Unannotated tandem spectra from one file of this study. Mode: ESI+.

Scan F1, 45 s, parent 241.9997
242.0000; 67 | 236.9590; 178 | 218.9838; 999 | 218.9494; 263 | 200.9731; 307 | 190.9886; 444 | 172.9784; 100 | 162.9938; 666 | 153.0094; 148 | 144.9831; 118 | 134.9989; 444 | 116.9880; 81 | 102.9702; 148 | 84.9596; 851

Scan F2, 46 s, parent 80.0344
65.0011; 555 | 64.9972; 250 | 63.9978; 999 | 62.0140; 583 | 62.0102; 211

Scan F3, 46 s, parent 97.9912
97.9913; 10 | 87.0040; 16 | 56.9647; 999

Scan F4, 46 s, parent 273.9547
261.7279; 557 | 141.6994; 606 | 134.2520; 614 | 84.9596; 999

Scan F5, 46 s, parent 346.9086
199.5526; 385 | 194.0287; 376 | 116.3532; 361 | 84.9600; 999 | 73.7182; 371 | 71.0255; 423 | 57.1855; 461 | 50.6752; 447

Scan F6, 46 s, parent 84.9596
44.0496; 999

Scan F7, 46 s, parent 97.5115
87.0041; 19 | 85.9555; 15 | 77.9991; 16 | 56.9648; 999 | 42.9835; 16

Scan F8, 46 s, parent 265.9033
115.4885; 999 | 103.5466; 885 | 88.2879; 855 | 77.5592; 916 | 77.3471; 741 | 70.0095; 803 | 65.9443; 937 | 59.4127; 926 | 57.1320; 926

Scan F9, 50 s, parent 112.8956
112.8956; 500 | 89.0021; 653 | 72.9372; 999 | 49.5229; 330

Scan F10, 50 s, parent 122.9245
122.9248; 681 | 118.0345; 372 | 100.0243; 999 | 82.0139; 450 | 72.0106; 400 | 40.9872; 545

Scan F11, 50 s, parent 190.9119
150.5480; 586 | 133.4127; 559 | 91.1755; 626 | 73.1647; 553 | 70.0652; 999 | 48.3888; 619 | 48.3173; 526 | 43.9628; 519

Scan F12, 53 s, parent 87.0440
87.0440; 999 | 70.0652; 234 | 59.5696; 210 | 51.1638; 197 | 50.2971; 234 | 45.0333; 579

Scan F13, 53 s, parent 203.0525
203.0529; 999 | 103.1012; 15 | 100.9582; 15 | 98.8520; 15 | 73.9445; 14

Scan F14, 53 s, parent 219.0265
211.2245; 779 | 209.1524; 779 | 202.2147; 883 | 200.0895; 790 | 199.2206; 999 | 199.1963; 976 | 178.9063; 801 | 163.8730; 859 | 151.8783; 779 | 85.9421; 871 | 64.9352; 895 | 56.0473; 941 | 53.9288; 767 | 51.0787; 779

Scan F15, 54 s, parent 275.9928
197.4716; 543 | 173.9615; 687 | 144.9587; 580 | 137.7626; 612 | 131.9497; 999 | 129.4812; 580 | 86.5724; 512 | 80.2958; 518

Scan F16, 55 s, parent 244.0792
244.0779; 500 | 128.9630; 599 | 112.0511; 999

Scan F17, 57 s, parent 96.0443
96.0444; 999 | 68.0494; 23

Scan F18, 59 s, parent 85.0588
85.0588; 999 | 68.0561; 23 | 67.0165; 276 | 66.0421; 50 | 42.0338; 10

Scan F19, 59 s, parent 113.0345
113.0343; 820 | 96.0079; 145 | 90.9477; 328 | 72.9371; 999 | 71.9403; 194

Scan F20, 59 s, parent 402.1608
185.0833; 850 | 141.2867; 999 | 90.9884; 988

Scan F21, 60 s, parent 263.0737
252.5473; 331 | 240.6390; 282 | 231.0477; 999 | 213.6441; 289 | 212.6175; 313 | 101.0534; 265 | 60.1220; 310

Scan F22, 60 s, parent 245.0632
245.0638; 999 | 226.7233; 159 | 191.4498; 120 | 144.9686; 128 | 113.0341; 254 | 64.4413; 138 | 62.4806; 132 | 61.7496; 146

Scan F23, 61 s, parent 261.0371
183.4767; 769 | 148.3852; 879 | 108.1181; 999 | 102.4162; 909 | 73.7636; 869 | 69.5852; 819 | 59.3653; 879 | 56.8889; 849 | 51.8908; 779 | 50.5456; 879

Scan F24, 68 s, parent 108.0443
108.0443; 999 | 47.7488; 260

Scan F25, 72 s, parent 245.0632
245.0633; 999 | 145.1835; 93 | 124.2896; 82 | 113.0346; 140 | 69.2381; 78 | 57.4008; 100 | 52.3802; 80 | 51.7246; 95

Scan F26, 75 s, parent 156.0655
156.0663; 949 | 85.7426; 789 | 85.3420; 859 | 79.3011; 739 | 60.1106; 989 | 43.2740; 839 | 40.3854; 999

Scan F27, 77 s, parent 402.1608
169.7356; 726 | 127.8987; 844 | 109.0288; 999 | 108.3692; 718 | 79.8202; 763 | 72.5917; 844 | 62.5106; 790

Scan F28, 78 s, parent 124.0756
124.0758; 999 | 96.0812; 81

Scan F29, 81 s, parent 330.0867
203.2124; 244 | 146.9324; 239 | 136.0618; 999

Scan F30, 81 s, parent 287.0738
279.7118; 818 | 235.7067; 838 | 202.3387; 979 | 200.2698; 848 | 194.0974; 838 | 151.3806; 798 | 108.6503; 999 | 63.6167; 838 | 53.4251; 798

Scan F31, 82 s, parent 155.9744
150.9680; 859 | 85.3666; 889 | 72.3709; 879 | 70.9580; 809 | 58.6445; 999 | 53.0040; 879

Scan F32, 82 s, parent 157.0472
142.0771; 908 | 115.9640; 427 | 112.9766; 999 | 106.9921; 409 | 74.9374; 500 | 53.9390; 999

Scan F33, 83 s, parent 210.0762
150.0551; 999 | 106.3551; 296 | 58.7514; 296 | 56.6397; 255 | 55.4059; 282

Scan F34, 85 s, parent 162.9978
135.8672; 828 | 71.3456; 949 | 67.8515; 878 | 58.8325; 888 | 42.4428; 999

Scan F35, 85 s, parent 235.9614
158.5347; 999 | 120.1505; 847 | 113.2275; 797 | 102.2579; 807 | 79.5109; 797 | 52.1380; 807 | 51.2148; 867 | 50.8379; 787

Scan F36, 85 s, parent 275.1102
275.1108; 999 | 195.8433; 200 | 97.9379; 220 | 86.0516; 170

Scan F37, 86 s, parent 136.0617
136.0623; 999 | 102.9165; 150 | 91.0543; 160

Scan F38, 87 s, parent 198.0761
193.4624; 395 | 180.0669; 545 | 134.0604; 999 | 111.5693; 409

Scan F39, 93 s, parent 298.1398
298.1394; 999 | 181.1965; 790 | 178.1070; 890 | 173.1723; 790 | 121.0698; 836 | 102.8883; 808 | 70.0653; 844

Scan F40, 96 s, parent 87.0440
87.0441; 999 | 43.0179; 515

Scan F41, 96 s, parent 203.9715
139.9701; 661 | 136.9529; 738 | 118.9427; 999

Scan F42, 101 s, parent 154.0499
154.0503; 999 | 113.9639; 470 | 92.0496; 382 | 79.0599; 229 | 72.9370; 588

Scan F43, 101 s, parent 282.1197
223.3930; 141 | 163.6346; 134 | 136.0618; 999 | 112.3646; 138

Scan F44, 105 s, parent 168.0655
126.0548; 999 | 108.0444; 583 | 46.6156; 379

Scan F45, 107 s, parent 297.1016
230.4984; 793 | 194.1490; 835 | 127.8462; 793 | 95.6888; 886 | 89.5906; 999 | 80.3249; 865 | 74.2529; 958

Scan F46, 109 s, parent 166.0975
166.0975; 999 | 130.0814; 317 | 72.9301; 289 | 67.9435; 310 | 64.8977; 276

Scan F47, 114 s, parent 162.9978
95.0489; 721 | 65.9090; 455 | 62.9819; 999

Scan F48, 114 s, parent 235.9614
108.5563; 853 | 85.8455; 999 | 85.8390; 977

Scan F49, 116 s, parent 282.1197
150.0774; 999 | 99.4781; 146 | 70.1014; 178 | 69.8367; 174 | 64.1435; 161

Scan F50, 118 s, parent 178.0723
178.0707; 123 | 136.0617; 999 | 121.2073; 84 | 66.2941; 89 | 56.6398; 91 | 56.4803; 91 | 56.1708; 93 | 55.3797; 85 | 48.7922; 91 | 45.8565; 95 | 42.3482; 91 | 41.8864; 82

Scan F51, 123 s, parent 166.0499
166.0506; 999 | 156.6631; 239 | 152.4995; 297 | 138.0546; 263 | 68.6477; 266

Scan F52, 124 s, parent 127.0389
127.0393; 999 | 112.0163; 149 | 78.0314; 92 | 46.9664; 90

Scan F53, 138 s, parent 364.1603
357.2696; 977 | 293.5124; 966 | 250.7313; 945 | 64.3087; 848 | 55.5113; 999

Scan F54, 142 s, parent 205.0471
176.3597; 749 | 114.9717; 999 | 96.4690; 799 | 75.1054; 769 | 63.6000; 809 | 55.4987; 809

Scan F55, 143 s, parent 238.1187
238.1182; 999 | 143.3002; 307 | 83.7056; 289

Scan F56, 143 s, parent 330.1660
330.1656; 999 | 169.0527; 365 | 70.0652; 500

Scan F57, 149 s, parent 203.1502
100.0755; 126 | 70.0650; 999

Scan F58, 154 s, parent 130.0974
97.0077; 999 | 89.9401; 708 | 78.9975; 541 | 71.9293; 833 | 71.0497; 375 | 61.9632; 346 | 44.0496; 383

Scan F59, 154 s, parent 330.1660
330.1668; 999 | 245.7191; 649 | 92.0233; 685 | 70.0651; 699 | 54.0855; 635

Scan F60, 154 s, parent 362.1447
255.9079; 768 | 133.5789; 922 | 123.0444; 999

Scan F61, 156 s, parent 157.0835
157.0838; 559 | 142.0771; 599 | 133.9493; 440 | 115.9645; 400 | 112.9761; 639 | 97.0077; 519 | 78.9971; 519 | 69.9338; 356 | 53.9878; 336 | 53.9391; 999

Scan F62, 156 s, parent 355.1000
355.0993; 999 | 209.2946; 699 | 199.6972; 799 | 102.7897; 833

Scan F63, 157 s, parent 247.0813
150.7614; 889 | 81.0330; 977 | 70.0410; 999

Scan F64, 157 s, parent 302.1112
302.1105; 999 | 95.8897; 599 | 94.8768; 487 | 86.2985; 506 | 74.4780; 487

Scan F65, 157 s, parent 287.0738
258.7592; 999 | 103.2650; 953 | 92.7592; 964 | 62.9302; 964

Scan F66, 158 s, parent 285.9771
243.1114; 999 | 175.1342; 883 | 167.0464; 957 | 84.9587; 915

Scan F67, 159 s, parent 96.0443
96.0444; 999 | 68.0496; 200 | 54.6677; 84 | 52.4396; 98

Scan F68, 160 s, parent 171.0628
150.5860; 999 | 77.5393; 781 | 72.0446; 908 | 46.0653; 899 | 44.1627; 718

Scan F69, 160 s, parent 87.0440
87.0440; 999 | 43.0178; 541 | 41.9206; 329

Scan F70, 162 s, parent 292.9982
217.9907; 633 | 207.2462; 296 | 206.1958; 256 | 194.9746; 999

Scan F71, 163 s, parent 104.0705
58.7334; 920 | 44.0269; 999

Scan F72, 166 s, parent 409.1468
336.6292; 624 | 253.3817; 543 | 166.0727; 999 | 115.4662; 587 | 60.3809; 500

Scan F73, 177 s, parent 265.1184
229.5948; 999 | 174.0540; 658 | 146.0606; 824 | 100.8026; 691 | 71.8647; 741 | 70.9981; 633 | 53.5768; 658

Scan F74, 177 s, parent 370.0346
370.0385; 839 | 291.1672; 328 | 194.9741; 999 | 98.9132; 344

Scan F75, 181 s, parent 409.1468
200.8684; 272 | 166.0731; 999 | 149.0457; 294 | 50.9257; 294

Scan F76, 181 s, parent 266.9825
243.9674; 999 | 225.9559; 730 | 176.3569; 315 | 167.6924; 330 | 139.8688; 330 | 64.8216; 357 | 60.3274; 319 | 56.1469; 319

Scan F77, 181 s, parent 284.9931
147.3166; 493 | 137.0227; 999 | 83.5841; 618

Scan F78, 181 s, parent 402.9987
384.3100; 168 | 343.9633; 339 | 322.0839; 179 | 137.0230; 999

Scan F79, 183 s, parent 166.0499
148.0395; 999 | 120.0450; 187 | 99.4320; 156 | 76.7867; 147 | 73.2291; 115 | 46.2675; 122

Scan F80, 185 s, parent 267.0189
109.5378; 999 | 69.8198; 988 | 56.5156; 908

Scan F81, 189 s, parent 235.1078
176.0706; 999 | 97.9567; 382 | 93.2744; 404 | 80.1402; 352 | 62.5870; 369 | 61.8047; 387 | 55.7720; 365

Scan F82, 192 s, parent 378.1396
255.3104; 818 | 150.6683; 928 | 149.1099; 999 | 70.1397; 868 | 59.9524; 928

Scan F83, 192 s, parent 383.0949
93.4004; 999 | 89.4178; 914 | 69.2645; 935 | 67.7144; 946 | 58.6826; 829

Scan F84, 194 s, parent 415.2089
157.1131; 809 | 132.7211; 809 | 99.3268; 879 | 94.3222; 839 | 83.0361; 999 | 53.5031; 919 | 52.3493; 829

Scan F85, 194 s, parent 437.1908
361.8750; 168 | 230.0905; 999 | 186.7789; 170 | 153.1150; 176 | 120.8344; 181 | 74.8979; 154 | 53.9679; 176

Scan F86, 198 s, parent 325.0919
319.3783; 646 | 296.1576; 558 | 163.0395; 999 | 71.9073; 488

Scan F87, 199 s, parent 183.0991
183.0986; 240 | 113.9636; 999 | 97.9690; 160 | 72.9374; 173 | 56.9422; 506

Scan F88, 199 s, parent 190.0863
190.0867; 999 | 175.0625; 340 | 112.9018; 204 | 89.0030; 198

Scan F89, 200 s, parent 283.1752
117.8029; 766 | 89.2994; 624 | 89.0598; 999 | 57.1202; 674 | 54.5919; 674 | 50.2972; 691

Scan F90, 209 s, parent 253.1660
121.0527; 342 | 100.0758; 999 | 96.8855; 357 | 72.0443; 749

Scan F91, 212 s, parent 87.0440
87.0440; 999 | 70.0650; 164 | 59.7967; 141 | 51.7837; 152 | 43.0178; 344
